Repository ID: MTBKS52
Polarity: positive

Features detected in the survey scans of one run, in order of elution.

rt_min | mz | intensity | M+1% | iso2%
6.22 | 659.210 | 3.6e1 | - | -
6.23 | 557.163 | 5.9e1 | - | -
6.23 | 141.961 | 3.8e1 | - | -
6.24 | 558.181 | 1.7e1 | - | -
6.26 | 111.984 | 2.5e1 | - | -
6.27 | 171.998 | 1.7e1 | - | -
6.27 | 154.987 | 2.3e1 | - | -
6.27 | 316.164 | 2.1e1 | - | -
6.29 | 128.952 | 6.0e1 | - | -
6.29 | 509.152 | 3.4e1 | - | -
6.30 | 711.200 | 2.0e1 | - | -
6.30 | 112.962 | 1.4e1 | - | -
6.31 | 161.137 | 3.2e1 | - | -
6.32 | 179.145 | 5.4e1 | - | -
6.32 | 431.139 | 4.4e1 | 30 | -
6.32 | 257.231 | 3.6e1 | - | -
6.32 | 413.147 | 3.3e1 | - | -
6.32 | 283.243 | 2.8e1 | - | -
6.32 | 643.370 | 2.4e1 | - | -
6.32 | 401.180 | 1.5e1 | - | -
6.32 | 437.288 | 1.4e1 | - | -
6.33 | 714.296 | 5.1e1 | 38 | -
6.33 | 683.371 | 3.9e1 | - | -
6.33 | 847.249 | 1.5e1 | - | -
6.34 | 669.185 | 4.3e1 | - | -
6.35 | 457.110 | 3.3e1 | - | -
6.35 | 515.118 | 2.7e1 | - | -
6.36 | 447.221 | 6.5e1 | - | -
6.37 | 479.150 | 2.0e1 | - | -
6.38 | 478.149 | 2.9e1 | - | -
6.38 | 817.211 | 2.9e1 | - | -
6.39 | 778.243 | 7.3e1 | - | -
6.39 | 1579.469 | 6.2e1 | - | -
6.39 | 810.288 | 5.4e1 | - | -
6.39 | 281.228 | 4.1e1 | - | -
6.39 | 177.055 | 3.0e1 | - | -
6.39 | 1581.466 | 2.8e1 | - | -
6.39 | 760.219 | 2.6e1 | - | -
6.39 | 1540.501 | 1.6e1 | - | -
6.40 | 255.213 | 5.0e1 | - | -
6.40 | 417.075 | 2.7e1 | - | -
6.40 | 418.080 | 2.7e1 | - | -
6.41 | 824.302 | 4.3e1 | - | -
6.41 | 605.304 | 4.1e1 | - | -
6.41 | 678.257 | 1.5e1 | - | -
6.44 | 195.142 | 1.8e1 | - | -
6.44 | 141.961 | 4.0e1 | - | -
6.45 | 158.005 | 1.5e1 | - | -
6.47 | 169.983 | 1.8e1 | - | -
6.49 | 112.017 | 2.9e1 | - | -
6.49 | 115.968 | 2.0e1 | - | -
6.53 | 115.964 | 1.7e1 | - | -
6.54 | 186.960 | 4.2e1 | - | -
6.54 | 111.985 | 2.6e1 | - | -
6.55 | 112.018 | 3.3e1 | - | -
6.57 | 128.954 | 5.9e1 | - | -
6.60 | 128.951 | 5.6e1 | - | -
6.60 | 800.287 | 3.9e1 | - | -
6.61 | 169.978 | 2.0e1 | - | -
6.61 | 159.969 | 1.6e1 | - | -
6.62 | 729.374 | 3.2e1 | - | -
6.62 | 110.018 | 2.5e1 | - | -
6.62 | 271.208 | 2.0e1 | - | -
6.62 | 513.299 | 1.5e1 | - | -
6.63 | 301.258 | 2.1e1 | - | -
6.67 | 141.962 | 4.1e1 | - | -
6.67 | 568.321 | 2.5e1 | - | -
6.69 | 186.958 | 4.7e1 | - | -
6.69 | 171.995 | 1.5e1 | - | -
6.71 | 111.985 | 2.3e1 | - | -
6.73 | 154.991 | 1.8e1 | - | -
6.74 | 145.933 | 1.7e1 | - | -
6.74 | 159.120 | 1.4e1 | - | -
6.80 | 154.995 | 1.5e1 | - | -
6.81 | 285.173 | 2.8e1 | - | -
6.81 | 159.968 | 1.6e1 | - | -
6.83 | 112.016 | 3.2e1 | - | -
6.84 | 111.983 | 2.7e1 | - | -
6.84 | 100.507 | 1.8e1 | - | -
6.90 | 182.981 | 1.7e1 | - | -
6.90 | 171.991 | 1.6e1 | - | -
6.91 | 169.982 | 1.9e1 | - | -
6.93 | 139.987 | 1.9e1 | - | -
6.93 | 415.156 | 2.3e1 | - | -
6.93 | 159.960 | 1.9e1 | - | -
6.99 | 616.286 | 2.3e1 | - | -
6.99 | 169.979 | 1.7e1 | - | -
6.99 | 491.138 | 1.6e1 | - | -
7.01 | 497.143 | 6.6e1 | - | -
7.01 | 557.166 | 3.9e1 | - | -
7.01 | 821.222 | 1.6e1 | - | -
7.02 | 139.992 | 1.9e1 | - | -
7.03 | 115.963 | 2.1e1 | - | -
7.04 | 329.062 | 1.7e1 | - | -
7.04 | 509.153 | 1.6e1 | - | -
7.04 | 141.961 | 4.2e1 | - | -
7.04 | 839.247 | 2.0e1 | - | -
7.05 | 111.984 | 2.3e1 | - | -
7.06 | 186.960 | 4.8e1 | - | -
7.06 | 601.322 | 2.6e1 | - | -
